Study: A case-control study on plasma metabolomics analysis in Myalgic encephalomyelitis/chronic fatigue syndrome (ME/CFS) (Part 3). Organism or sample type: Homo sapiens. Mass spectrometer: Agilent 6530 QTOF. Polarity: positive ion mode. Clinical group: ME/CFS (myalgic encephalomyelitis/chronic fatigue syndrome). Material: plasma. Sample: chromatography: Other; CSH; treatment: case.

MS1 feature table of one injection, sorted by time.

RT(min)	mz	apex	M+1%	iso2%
0.08	189.057	3.1e3	-	-
0.09	350.301	7.2e3	-	-
0.11	239.147	3.5e3	-	-
0.11	301.144	6.3e3	-	-
0.12	383.328	2.7e3	-	-
0.14	241.221	3.3e3	-	-
0.14	231.138	2.6e3	-	-
0.14	157.107	2.4e3	-	-
0.15	350.293	6.2e3	-	-
0.15	136.068	3.1e3	-	-
0.16	200.074	5.8e3	-	-
0.16	239.149	3.7e3	-	-
0.16	380.282	2.8e3	-	-
0.16	246.243	2.7e3	-	-
0.16	168.117	2.4e3	-	-
0.16	237.171	2.3e3	-	-
0.17	256.173	2.3e3	-	-
0.18	167.016	2.7e3	-	-
0.19	162.120	3.4e3	-	-
0.20	222.114	3.7e3	-	-
0.20	314.166	2.3e3	-	-
0.21	253.232	3.0e3	-	-
0.23	255.230	4.6e3	-	-
0.24	214.089	4.1e3	-	-
0.24	140.079	2.7e3	-	-
0.24	208.121	2.2e3	-	-
0.26	272.148	2.4e3	-	-
0.26	189.060	2.2e3	-	-
0.27	217.109	2.3e3	-	-
0.28	178.122	7.0e3	-	-
0.28	351.303	2.7e3	-	-
0.28	123.083	2.6e3	-	-
0.29	200.074	7.1e3	-	-
0.29	125.089	6.7e3	-	-
0.29	167.096	2.9e3	-	-
0.29	183.113	2.4e3	-	-
0.30	173.077	3.1e3	-	-
0.30	383.329	2.6e3	-	-
0.31	258.098	5.9e3	-	-
0.31	140.075	3.0e3	-	-
0.31	228.108	3.6e3	-	-
0.31	246.241	3.2e3	-	-
0.32	380.278	3.2e3	-	-
0.32	391.283	2.9e3	-	-
0.33	163.101	2.4e3	-	-
0.36	350.289	5.8e3	-	-
0.36	237.173	2.5e3	-	-
0.36	338.092	2.5e3	-	-
0.36	125.085	6.6e3	-	-
0.36	231.143	2.6e3	-	-
0.38	301.141	5.3e3	-	-
0.38	157.115	2.6e3	-	-
0.38	228.206	2.1e3	-	-
0.39	272.261	5.5e3	-	-
0.39	165.109	4.2e3	-	-
0.39	230.239	2.2e3	-	-
0.40	138.122	3.4e3	-	-
0.40	301.288	2.5e3	-	-
0.41	214.093	4.6e3	-	-
0.41	136.066	2.6e3	-	-
0.41	299.257	2.3e3	-	-
0.42	212.187	3.1e3	-	-
0.42	228.106	2.9e3	-	-
0.43	135.082	3.3e3	-	-
0.43	549.924	2.7e3	-	-
0.44	144.173	3.3e3	-	-
0.45	261.132	7.6e3	-	-
0.45	138.126	4.8e3	-	-
0.45	134.115	5.0e3	-	-
0.45	564.362	4.0e3	34	-
0.45	305.155	3.2e3	-	-
0.45	349.183	2.8e3	-	-
0.45	550.632	2.3e3	-	-
0.45	390.281	2.2e3	-	-
0.46	256.176	9.3e3	-	-
0.46	283.173	5.9e3	-	-
0.46	196.129	5.1e3	-	-
0.46	127.075	3.4e3	-	-
0.46	207.125	2.5e3	-	-
0.47	168.121	8.7e3	-	-
0.47	520.332	7.3e3	-	-
0.47	185.127	4.8e3	-	-
0.47	608.384	2.4e3	-	-
0.48	165.113	8.5e3	-	-
0.48	170.117	6.8e3	-	-
0.48	188.126	5.9e3	-	-
0.48	255.228	4.2e3	-	-
0.49	173.131	5.5e3	-	-
0.49	120.092	2.6e3	-	-
0.50	139.121	4.5e3	-	-
0.50	133.135	3.0e3	-	-
0.50	241.706	2.7e3	-	-
0.50	237.169	4.2e3	-	-
0.50	130.098	3.2e3	-	-
0.51	125.086	6.2e3	-	-
0.51	273.167	5.4e3	-	-
0.51	301.146	5.2e3	-	-
0.51	310.203	3.7e3	-	-
0.53	221.149	3.1e3	-	-
0.53	338.093	2.4e3	-	-
0.54	232.154	7.2e3	-	-
0.54	258.102	6.1e3	-	-
0.54	306.193	6.0e3	-	-
0.54	167.013	5.4e3	-	-
0.54	271.155	4.7e3	-	-
0.54	272.156	3.3e3	-	-
0.54	133.141	2.2e3	-	-
0.55	131.106	8.8e3	-	-
0.55	266.172	8.3e3	-	-
0.55	345.309	5.0e3	-	-
0.55	185.118	3.2e3	-	-
0.55	214.181	5.5e3	-	-
0.55	144.112	2.2e3	-	-
0.57	283.259	4.5e3	-	-
0.58	255.230	3.5e3	-	-
0.59	150.105	2.2e3	-	-
0.60	418.208	8.0e3	-	-
0.60	193.157	7.2e3	-	-
0.60	331.099	6.9e3	-	-
0.60	175.145	4.6e3	-	-
0.60	191.125	3.3e3	-	-
0.60	308.205	3.0e3	-	-
0.61	125.986	6.5e3	-	-
0.61	287.249	6.3e3	-	-
0.61	328.177	2.2e3	-	-
0.62	301.144	5.4e3	-	-
0.62	292.175	4.7e3	-	-
0.62	214.090	4.5e3	-	-
0.63	130.100	3.6e3	-	-
0.63	164.114	2.2e3	-	-
0.64	257.167	5.1e3	-	-
0.64	246.239	3.4e3	-	-
0.65	255.231	4.7e3	-	-
0.65	391.281	3.6e3	-	-
0.65	241.214	3.4e3	-	-
0.65	357.953	2.9e3	-	-
0.66	138.125	5.8e3	-	-
0.67	166.099	7.9e3	-	-
0.67	283.261	4.7e3	-	-
0.67	367.270	3.0e3	-	-
0.67	144.113	2.3e3	-	-
0.68	276.196	4.2e3	-	-
0.68	218.121	2.4e3	-	-
0.69	303.306	8.0e3	-	-
0.69	254.207	4.5e3	-	-
0.69	214.088	3.6e3	-	-
0.69	331.284	2.5e3	-	-
0.70	212.189	3.4e3	-	-
0.70	362.231	3.1e3	-	-
0.70	237.177	2.9e3	-	-
0.70	208.122	2.4e3	-	-
0.70	226.201	8.8e3	-	-
0.70	267.187	6.6e3	-	-
0.70	263.080	3.6e3	-	-
0.71	695.145	4.3e3	34	-
0.73	239.148	3.8e3	-	-
0.73	140.079	2.8e3	-	-
0.74	350.289	6.1e3	-	-
0.75	258.100	6.1e3	-	-
0.75	253.235	3.8e3	-	-
0.75	152.050	3.6e3	-	-
0.75	133.140	2.4e3	-	-
0.75	368.278	6.1e3	-	-
0.75	135.083	4.1e3	-	-
0.75	228.102	2.3e3	-	-
0.76	301.149	5.4e3	-	-
0.77	275.276	7.3e3	-	-
0.77	217.107	2.7e3	-	-
0.78	344.280	8.8e3	-	-
0.78	267.184	8.1e3	-	-
0.78	363.261	7.2e3	-	-
0.78	301.285	4.8e3	-	-
0.78	167.105	3.3e3	-	-
0.78	224.127	3.1e3	-	-
0.78	351.252	2.3e3	-	-
0.79	214.090	4.4e3	-	-
0.79	400.327	2.6e3	-	-
0.80	255.231	4.1e3	-	-
0.80	146.062	2.5e3	-	-
0.80	227.204	7.1e3	-	-
0.80	228.106	3.4e3	-	-
0.80	308.205	2.6e3	-	-
0.80	140.073	2.6e3	-	-
0.80	338.095	2.4e3	-	-
0.81	152.053	3.3e3	-	-
0.83	390.283	2.2e3	-	-
0.84	269.200	6.4e3	-	-
0.84	242.121	5.4e3	-	-
0.85	339.215	4.5e3	-	-
0.85	522.878	3.2e3	-	-
0.85	136.069	3.2e3	-	-
0.85	120.090	2.3e3	-	-
0.85	330.333	2.2e3	-	-
0.86	270.020	2.2e3	-	-
0.87	272.262	7.0e3	-	-
0.87	284.259	2.4e3	-	-
0.88	222.114	3.1e3	-	-
0.88	338.091	2.6e3	-	-
0.89	239.150	4.2e3	-	-
0.89	212.193	3.5e3	-	-
0.89	228.109	2.7e3	-	-
0.89	191.178	2.4e3	-	-
0.89	281.242	2.4e3	-	-
0.89	149.023	8.7e3	-	-
0.89	376.306	4.0e3	-	-
0.89	140.080	3.3e3	-	-
0.90	332.222	5.7e3	-	-
0.90	139.123	4.3e3	-	-
0.90	165.110	4.2e3	-	-
0.90	218.124	2.5e3	-	-
0.90	302.148	2.3e3	-	-
0.90	420.327	2.3e3	-	-
0.90	163.098	2.2e3	-	-
0.90	379.248	2.2e3	-	-
0.91	258.099	6.8e3	-	-
0.91	242.284	2.2e3	-	-
0.92	233.110	5.0e3	-	-
0.92	274.036	4.9e3	-	-
0.92	228.105	3.2e3	-	-
0.93	214.089	4.0e3	-	-
0.94	167.104	3.2e3	-	-
0.94	133.141	2.4e3	-	-
0.94	217.110	2.3e3	-	-
0.94	150.104	2.2e3	-	-
0.95	140.077	3.5e3	-	-
0.96	135.083	3.6e3	-	-
0.96	276.197	3.6e3	-	-
0.96	150.100	2.2e3	-	-
0.97	136.074	3.5e3	-	-
0.97	348.311	2.6e3	-	-
0.98	380.273	2.5e3	-	-
0.99	439.212	7.6e3	-	-
0.99	205.187	2.2e3	-	-
0.99	468.307	4.4e3	37	-
0.99	344.227	4.3e3	-	-
0.99	237.174	2.7e3	-	-
0.99	224.128	2.5e3	-	-
1.00	242.282	7.1e3	-	-
1.00	212.193	4.3e3	-	-
1.00	383.328	2.6e3	-	-
1.01	350.295	7.3e3	-	-
1.01	448.325	5.6e3	41	-
1.01	222.115	2.5e3	-	-
1.01	231.135	2.1e3	-	-
1.01	214.193	2.1e3	-	-
1.02	162.118	3.9e3	-	-
1.03	380.278	2.8e3	-	-
1.04	316.225	5.6e3	-	-
1.04	562.950	2.2e3	-	-
1.04	348.305	2.1e3	-	-
1.06	283.261	4.3e3	-	-
1.06	302.142	2.7e3	-	-
1.06	224.131	2.7e3	-	-
1.06	283.179	2.7e3	-	-
1.06	211.123	2.5e3	-	-
1.06	301.289	2.4e3	-	-
1.07	294.258	3.8e3	-	-
1.07	276.199	3.6e3	-	-
1.07	140.073	3.2e3	-	-
1.08	415.213	2.2e3	-	-
1.09	206.090	2.2e3	-	-
1.09	250.987	6.3e3	-	-
1.09	509.477	4.3e3	-	-
1.09	167.013	3.5e3	-	-
1.10	125.093	8.3e3	-	-
1.10	494.323	6.4e3	35	-
1.10	453.229	2.9e3	-	-
1.10	139.053	2.3e3	-	-
1.11	272.142	2.2e3	-	-
1.12	304.300	5.0e3	-	-
1.12	168.118	2.5e3	-	-
1.12	271.225	2.2e3	-	-
1.13	372.309	5.4e3	-	-
1.14	544.339	6.8e3	-	-
1.14	303.307	6.7e3	-	-
1.16	568.339	9.2e3	37	-
1.16	290.268	2.5e3	-	-
1.16	144.114	2.2e3	-	-
1.17	228.107	4.6e3	-	-
1.19	526.294	4.3e3	-	-
1.19	208.124	2.6e3	-	-
1.19	136.068	2.4e3	-	-
1.19	133.140	2.4e3	-	-
1.20	371.247	6.3e3	-	-
1.20	391.284	2.9e3	-	-
1.21	222.117	2.8e3	-	-
1.22	482.328	5.2e3	-	-
1.23	482.322	4.3e3	-	-
1.23	328.279	3.4e3	-	-
1.23	167.020	2.6e3	-	-
1.24	538.460	4.1e3	-	-
1.24	224.127	2.6e3	-	-
1.24	253.236	4.2e3	-	-
1.24	611.228	3.1e3	-	-
1.24	542.321	3.0e3	-	-
1.24	390.278	2.5e3	-	-
1.24	352.246	2.2e3	-	-
1.24	330.332	2.2e3	-	-
1.24	267.251	2.1e3	-	-
1.25	372.180	6.2e3	-	-
1.25	398.317	5.1e3	-	-
1.25	486.355	4.9e3	-	-
1.25	466.293	4.6e3	-	-
1.25	374.323	4.4e3	-	-
1.25	173.074	2.8e3	-	-
1.25	543.334	2.5e3	-	-
1.26	429.260	5.7e3	28	-
1.26	478.293	5.1e3	-	-
1.26	165.110	4.8e3	-	-
1.26	361.221	4.5e3	-	-
1.26	258.101	4.5e3	-	-
1.26	151.096	4.2e3	-	-
1.26	331.285	3.2e3	-	-
1.26	547.923	3.2e3	-	-
1.26	308.206	2.9e3	-	-
1.26	400.250	2.4e3	-	-
1.26	378.245	2.2e3	-	-
1.27	796.542	3.8e3	33	-
1.28	752.516	4.1e3	61	-
1.29	708.489	7.2e3	37	-
1.29	258.097	4.3e3	-	-
1.29	380.277	3.3e3	-	-
1.29	270.021	2.7e3	-	-
1.29	367.272	2.6e3	-	-
1.29	848.514	2.5e3	-	-
1.29	299.258	2.2e3	-	-
1.29	350.300	7.4e3	-	-
1.29	247.227	6.2e3	-	-
1.29	264.250	2.8e3	-	-
1.29	281.248	2.3e3	-	-
1.30	488.358	6.8e3	-	-
1.30	444.331	6.1e3	-	-
1.30	239.150	4.2e3	-	-
1.30	548.334	3.3e3	-	-
1.30	133.139	2.2e3	-	-
1.32	125.093	7.4e3	-	-
1.32	453.228	3.3e3	-	-
1.32	383.327	2.7e3	-	-
1.33	695.145	3.3e3	-	-
1.33	218.121	3.0e3	-	-
1.33	246.238	2.6e3	-	-
1.33	367.265	2.5e3	-	-
1.34	547.928	3.7e3	-	-
1.34	152.049	4.0e3	-	-
1.34	267.250	2.4e3	-	-
1.34	298.266	2.1e3	-	-
1.35	488.352	2.2e3	-	-
1.36	784.491	2.1e3	-	-
1.37	471.378	6.4e3	34	-
1.37	214.092	3.8e3	-	-
1.37	558.483	2.7e3	-	-
1.37	348.307	2.2e3	-	-
1.37	330.330	2.1e3	-	-
1.37	440.218	2.1e3	-	-
1.38	239.148	3.8e3	-	-
1.38	415.220	2.3e3	-	-
1.38	214.190	2.2e3	-	-
1.38	372.345	6.0e3	-	-
1.38	537.330	5.3e3	-	-
1.38	416.378	2.8e3	-	-
1.39	224.131	3.0e3	-	-
1.39	246.242	2.6e3	-	-
1.39	146.067	2.5e3	-	-
1.41	399.357	4.6e3	-	-
1.41	301.289	4.1e3	-	-
1.41	276.196	3.0e3	-	-
1.42	424.342	7.5e3	-	-
1.43	283.262	5.5e3	-	-
1.43	331.282	4.2e3	-	-
1.43	350.298	7.8e3	-	-
1.43	546.355	4.3e3	57	-
1.43	206.095	2.7e3	-	-
1.43	663.458	2.3e3	-	-
1.43	272.148	2.3e3	-	-
1.46	471.378	5.2e3	-	-
1.46	189.059	2.2e3	-	-
1.48	139.121	4.7e3	-	-
1.48	140.084	2.8e3	-	-
1.48	212.196	6.2e3	-	-
1.48	152.055	2.7e3	-	-
1.49	602.298	5.0e3	44	-
1.49	258.102	5.0e3	-	-
1.49	681.160	4.8e3	-	-
1.49	205.189	3.5e3	-	-
1.49	621.206	2.9e3	-	-
1.49	559.947	2.9e3	-	-
1.49	623.201	2.7e3	-	-
1.49	548.923	2.6e3	-	-
1.49	962.183	2.5e3	-	-
1.50	679.164	4.4e3	-	-
1.50	810.593	2.6e3	59	-
1.50	228.208	2.6e3	-	-
1.50	214.193	2.3e3	-	-
1.51	532.900	3.3e3	-	-
1.51	426.201	2.9e3	-	-
1.51	176.138	2.6e3	-	-
1.51	224.126	2.6e3	-	-
1.52	246.241	3.0e3	-	-
1.52	159.033	2.8e3	-	-
1.53	162.119	4.4e3	-	-
